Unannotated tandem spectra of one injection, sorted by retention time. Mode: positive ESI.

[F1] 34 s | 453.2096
95.0868	1
157.0997	1
163.1263	1
167.1059	1
177.0730	1
178.0685	1
189.0699	1
205.0947	1
235.0489	1
251.0819	1
259.1218	1
267.9655	1
276.9721	1
277.0785	1
278.1180	1
281.0906	1
294.0996	1
299.1229	1
339.2232	1
356.0699	1
358.1607	1
393.1944	2
397.1154	1
398.1794	1
399.1603	1
419.0878	1
451.2150	21
453.2096	100

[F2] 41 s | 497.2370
99.0843	2
155.9945	2
163.0863	1
164.9162	1
167.0392	2
197.1319	1
198.9581	1
215.0266	2
231.0936	1
250.1799	1
258.1191	1
284.0490	1
295.1084	2
302.8521	1
345.1076	1
369.8914	1
377.2003	1
386.8088	1
408.7504	1
428.0062	1
435.2350	1
437.2359	6
453.1878	2
468.0738	1
474.7531	1
494.3399	1
495.2424	26
497.2358	100

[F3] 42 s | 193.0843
89.0588	9
105.0688	7
119.0929	8
128.1055	7
128.9503	8
132.0801	7
133.0849	8
134.0625	9
135.0456	5
146.0606	21
149.0877	8
150.0940	40
151.0921	2
164.1208	5
181.0724	6
193.0848	100

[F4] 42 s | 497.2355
128.9622	1
159.0304	1
166.0138	1
203.0727	1
222.0257	2
225.0587	2
236.9764	2
251.9899	1
258.9743	1
269.1045	1
269.1387	1
283.1857	1
287.2035	2
293.0397	2
293.0950	1
314.8949	1
320.0656	1
327.0928	1
352.1633	2
355.1670	1
356.9427	1
367.9105	1
399.8000	1
438.2034	1
438.2422	4
458.3592	2
495.2383	41
497.2347	100

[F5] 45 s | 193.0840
89.0592	9
134.0587	17
135.0461	17
146.0578	63
146.9961	24
147.0589	41
150.0850	21
161.0341	25
163.9398	10
164.0698	19
174.8951	26
186.0461	25
193.0842	100

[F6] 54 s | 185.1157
83.0853	6
91.9568	8
113.9611	4
116.9719	4
117.9794	6
127.0863	5
128.9495	3
132.9803	9
142.9594	5
160.9775	4
161.0573	7
161.9699	22
166.9624	7
179.9795	4
181.9500	10
185.1170	100

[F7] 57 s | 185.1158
101.9512	6
114.9651	8
115.9782	4
117.9832	13
119.9532	3
128.9502	4
131.0339	8
143.9258	8
143.9568	8
154.9621	3
160.9800	11
163.9412	5
169.0145	2
171.9398	3
181.9532	8
185.1170	100

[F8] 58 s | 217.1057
85.0702	4
97.0649	12
111.0449	11
113.9652	11
114.9655	7
116.0723	7
127.9910	9
129.9935	12
132.9797	12
148.9931	14
149.9614	6
151.0303	14
151.9423	9
157.9643	7
173.0800	35
207.0550	12
215.0827	9
217.1022	100

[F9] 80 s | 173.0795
89.9382	14
95.0481	15
107.9473	6
109.1012	16
116.0037	29
117.9456	11
127.0642	18
130.9646	20
136.0619	20
136.1441	8
136.1673	6
138.0686	34
138.1311	25
145.0591	22
145.0771	100
148.9797	16
150.0771	31
150.9754	20
154.0821	19
157.0309	28
173.0813	65

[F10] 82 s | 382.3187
86.0967	5
120.0466	14
121.0433	7
149.0239	5
156.1385	29
157.1377	5
172.0140	5
183.1497	100
184.1530	17
198.1129	5
199.1312	9
202.1507	7
238.8034	6
242.0404	5
248.1186	5
259.1208	4
282.8364	4
284.0987	7
293.1989	10
296.8731	4
311.0908	5
315.0352	5
317.0710	5
321.2058	4
335.0938	6
335.1566	6
338.8470	5
359.8722	6

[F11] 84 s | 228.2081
105.9355	10
118.9427	11
121.0994	11
123.9426	10
145.9300	11
146.9677	22
156.1381	16
157.1415	10
159.9730	15
163.9434	9
163.9653	11
164.9765	8
181.9235	14
181.9537	100
186.9599	30
187.9584	10
188.9291	11
203.9353	18
204.9651	41
205.9746	14
208.9837	12
209.1134	5
223.0338	13

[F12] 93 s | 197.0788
87.9348	10
89.0653	17
91.0563	11
107.0902	11
111.9803	9
128.9511	8
135.1148	11
137.1334	9
150.0890	11
152.1106	10
169.9316	5
174.9782	17
179.0674	14
190.9701	9
195.0758	15
197.0767	100

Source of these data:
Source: Homo sapiens
Instrument: maXis
Preparation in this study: Swab heads extracted with 90% ethanol, sonicated, dried and resuspended; RP-HPLC (Kinetex C18) with Bruker Impact HD qTOF, positive ESI, data-dependent MS/MS, 13 min gradient.
Run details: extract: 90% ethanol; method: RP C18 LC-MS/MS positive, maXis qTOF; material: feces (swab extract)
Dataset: AMG 500 antibiotics 09222016
